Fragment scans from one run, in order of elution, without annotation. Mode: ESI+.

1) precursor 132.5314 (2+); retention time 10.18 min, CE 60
DOMINANT at m/z 89.003 / 98.008 / 117.960.
MINOR at m/z 88.005 / 97.010 / 100.511 / 107.013 / 109.516 / 115.964 / 118.968 / 135.970.
TRACE at m/z 59.931 / 89.504 / 90.001 / 97.512 / 98.509 / 99.007 / 119.957.

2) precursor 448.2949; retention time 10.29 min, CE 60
DOMINANT at m/z 299.235 / 448.296.
TRACE at m/z 50.828 / 92.303 / 119.466 / 168.445 / 193.250.

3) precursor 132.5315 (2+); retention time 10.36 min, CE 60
DOMINANT at m/z 89.003 / 98.008 / 117.960.
MAJOR at m/z 100.510.
MINOR at m/z 88.005 / 97.010 / 107.013 / 109.516 / 115.964 / 118.968 / 135.970.
TRACE at m/z 59.931 / 89.503 / 90.001 / 97.512 / 98.509 / 99.006 / 119.957.

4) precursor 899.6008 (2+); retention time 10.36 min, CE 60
DOMINANT at m/z 607.397.
MINOR at m/z 608.400.
TRACE at m/z 463.356 / 609.401 / 648.424.

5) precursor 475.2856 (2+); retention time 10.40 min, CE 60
DOMINANT at m/z 146.097.
MAJOR at m/z 87.045 / 180.128 / 319.217.
MINOR at m/z 91.055 / 92.305 / 118.065 / 130.065 / 158.097 / 165.070 / 180.629 / 203.130 / 204.139 / 232.151 / 423.264 / 481.307.
TRACE at m/z 117.057 / 172.112.

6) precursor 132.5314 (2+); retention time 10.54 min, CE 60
DOMINANT at m/z 89.003 / 98.008 / 117.960.
MAJOR at m/z 100.510.
MINOR at m/z 88.005 / 97.010 / 107.013 / 109.516 / 115.964 / 118.968 / 135.970.
TRACE at m/z 59.931 / 88.507 / 97.512 / 98.509 / 99.006 / 119.957 / 140.976.

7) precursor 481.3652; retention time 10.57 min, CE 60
DOMINANT at m/z 481.364.
MINOR at m/z 355.222.
TRACE at m/z 54.029 / 55.055 / 91.055 / 170.870 / 191.104 / 329.245 / 423.367 / 474.971.

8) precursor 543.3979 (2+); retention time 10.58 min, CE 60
DOMINANT at m/z 89.060.
MAJOR at m/z 87.045 / 133.086.
MINOR at m/z 92.304 / 177.113.
TRACE at m/z 80.055 / 85.102 / 105.020 / 131.070 / 144.080 / 146.096 / 205.138 / 219.113 / 219.174 / 244.278 / 421.118 / 557.914 / 915.322.

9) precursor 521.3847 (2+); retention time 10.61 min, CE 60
DOMINANT at m/z 89.060.
MAJOR at m/z 133.086.
MINOR at m/z 73.029 / 85.102 / 87.045 / 177.112.
TRACE at m/z 73.066 / 92.303 / 97.102.

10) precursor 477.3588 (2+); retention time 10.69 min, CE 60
DOMINANT at m/z 89.060.
MAJOR at m/z 73.029 / 133.086.
MINOR at m/z 71.086 / 85.102 / 87.045 / 177.112.
TRACE at m/z 69.071 / 73.066 / 80.055 / 92.304 / 102.068.

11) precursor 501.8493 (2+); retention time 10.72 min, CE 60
DOMINANT at m/z 89.060.
MAJOR at m/z 133.086.
MINOR at m/z 71.086 / 85.102 / 87.045 / 92.305 / 121.065 / 147.080 / 177.112 / 507.155 / 569.315 / 587.545 / 613.342 / 657.362 / 701.394 / 810.557 / 823.136.
TRACE at m/z 181.054.

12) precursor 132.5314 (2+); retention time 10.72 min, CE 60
DOMINANT at m/z 89.003 / 98.008 / 117.960.
MAJOR at m/z 100.511.
MINOR at m/z 88.005 / 97.010 / 107.013 / 115.964 / 118.968 / 135.970.
TRACE at m/z 59.931 / 89.503 / 97.512 / 98.509 / 99.006 / 109.516 / 119.957 / 140.976.

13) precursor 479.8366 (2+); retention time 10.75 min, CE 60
DOMINANT at m/z 89.060.
MAJOR at m/z 92.304 / 133.086 / 569.315 / 613.341 / 657.363.
MINOR at m/z 71.086 / 85.102 / 97.102 / 525.288 / 701.393 / 765.534.
TRACE at m/z 73.066 / 81.071 / 87.045 / 177.112 / 544.573 / 880.525.

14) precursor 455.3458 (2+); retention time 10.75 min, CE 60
DOMINANT at m/z 89.060.
MAJOR at m/z 73.029 / 133.086.
MINOR at m/z 71.086 / 85.102 / 87.045.
TRACE at m/z 69.071 / 73.066 / 80.055 / 102.068 / 177.112.

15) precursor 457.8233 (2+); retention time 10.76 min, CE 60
DOMINANT at m/z 89.060.
MAJOR at m/z 71.086 / 92.303 / 133.086 / 525.289 / 569.316 / 613.339.
MINOR at m/z 69.071 / 81.071 / 85.102 / 657.363 / 701.389 / 897.605.
TRACE at m/z 107.086 / 177.112 / 197.080 / 481.262 / 765.540.

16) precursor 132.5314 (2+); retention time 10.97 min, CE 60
DOMINANT at m/z 89.003 / 98.008 / 117.960.
MAJOR at m/z 100.511.
MINOR at m/z 88.005 / 97.010 / 107.013 / 109.516 / 115.965 / 118.968 / 135.970.
TRACE at m/z 59.931 / 88.507 / 89.504 / 90.001 / 97.513 / 98.509 / 99.006.

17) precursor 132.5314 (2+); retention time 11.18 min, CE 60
DOMINANT at m/z 89.003 / 98.008 / 117.960.
MAJOR at m/z 100.511.
MINOR at m/z 88.005 / 97.010 / 109.516 / 115.965 / 118.968 / 135.970.
TRACE at m/z 59.931 / 88.507 / 90.001 / 97.513 / 98.509 / 99.006 / 107.013 / 119.957.

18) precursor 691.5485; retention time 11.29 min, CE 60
DOMINANT at m/z 691.552.
MINOR at m/z 59.050 / 122.925 / 182.105.
TRACE at m/z 70.889.

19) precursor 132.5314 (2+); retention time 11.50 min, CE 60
DOMINANT at m/z 89.003 / 98.008 / 117.960.
MAJOR at m/z 100.510.
MINOR at m/z 88.005 / 97.010 / 109.516 / 115.964 / 118.968 / 135.970.
TRACE at m/z 59.931 / 88.507 / 89.504 / 90.001 / 97.512 / 98.509 / 107.013 / 112.018.

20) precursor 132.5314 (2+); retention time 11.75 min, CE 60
DOMINANT at m/z 89.003 / 98.008 / 117.960.
MAJOR at m/z 100.510.
MINOR at m/z 88.005 / 97.010 / 109.516 / 115.965 / 118.968 / 135.970.
TRACE at m/z 59.931 / 88.507 / 89.504 / 90.001 / 97.512 / 98.509 / 99.006 / 107.013.

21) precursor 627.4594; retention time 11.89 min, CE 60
DOMINANT at m/z 627.458.
MINOR at m/z 55.055 / 67.055 / 69.071 / 81.071 / 95.086 / 123.967 / 164.932 / 509.921 / 520.929 / 522.443 / 524.975 / 611.259 / 612.279.
TRACE at m/z 52.052 / 57.047 / 61.927.

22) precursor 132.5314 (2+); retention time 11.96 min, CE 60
DOMINANT at m/z 89.003 / 98.008 / 117.960.
MAJOR at m/z 100.510.
MINOR at m/z 88.005 / 97.010 / 107.013 / 109.516 / 115.965 / 118.968 / 135.970.
TRACE at m/z 59.931 / 88.507 / 89.504 / 90.001 / 97.512 / 98.509 / 140.976.

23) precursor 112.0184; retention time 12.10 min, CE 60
DOMINANT at m/z 89.003 / 98.008.
MAJOR at m/z 92.307.
MINOR at m/z 70.073 / 73.391 / 77.354 / 77.716.

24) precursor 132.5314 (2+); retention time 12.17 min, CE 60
DOMINANT at m/z 89.003 / 98.008 / 117.960.
MAJOR at m/z 100.511.
MINOR at m/z 88.005 / 97.010 / 109.516 / 115.965 / 118.968 / 135.970.
TRACE at m/z 59.931 / 88.507 / 89.504 / 90.001 / 97.512 / 98.509 / 99.006 / 107.013.

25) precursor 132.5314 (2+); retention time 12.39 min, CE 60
DOMINANT at m/z 89.003 / 98.008 / 117.960.
MAJOR at m/z 100.511.
MINOR at m/z 88.005 / 97.010 / 109.516 / 115.964 / 118.968 / 135.970.
TRACE at m/z 59.931 / 88.507 / 89.504 / 90.001 / 97.512 / 98.508 / 107.013 / 140.976.

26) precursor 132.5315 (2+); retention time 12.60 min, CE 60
DOMINANT at m/z 89.003 / 98.008 / 117.960.
MAJOR at m/z 100.511.
MINOR at m/z 88.005 / 97.010 / 109.516 / 115.964 / 118.968 / 135.970.
TRACE at m/z 59.931 / 88.506 / 89.504 / 90.001 / 97.512 / 98.509 / 99.006 / 107.013.

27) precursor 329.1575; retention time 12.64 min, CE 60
DOMINANT at m/z 329.156.
MINOR at m/z 76.934 / 283.153.
TRACE at m/z 118.967 / 205.849.

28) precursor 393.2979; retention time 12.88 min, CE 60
DOMINANT at m/z 393.297.
MINOR at m/z 57.071 / 376.259.

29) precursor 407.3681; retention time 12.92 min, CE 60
DOMINANT at m/z 81.071 / 95.086 / 105.070.
MAJOR at m/z 65.040 / 67.055 / 70.098 / 70.997 / 77.095 / 87.036 / 88.041 / 89.976 / 119.086 / 157.202 / 200.849 / 231.209 / 276.790 / 309.028.

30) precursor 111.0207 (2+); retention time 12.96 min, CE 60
DOMINANT at m/z 70.041 / 88.005.
MAJOR at m/z 70.066 / 97.010 / 115.964.
MINOR at m/z 56.998 / 75.271 / 85.201 / 88.504 / 89.003 / 95.360 / 113.964 / 116.972 / 128.474 / 133.975 / 138.657.

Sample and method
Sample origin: Rattus norvegicus
Instrument: Thermo Q Exactive Orbitrap
Treatment: normal saline (CCl4 model control)
Health: CCl4-induced liver fibrosis
Material: feces
Time: 2 weeks
This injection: concentration: 0.90%; sample source: normal saline
Title: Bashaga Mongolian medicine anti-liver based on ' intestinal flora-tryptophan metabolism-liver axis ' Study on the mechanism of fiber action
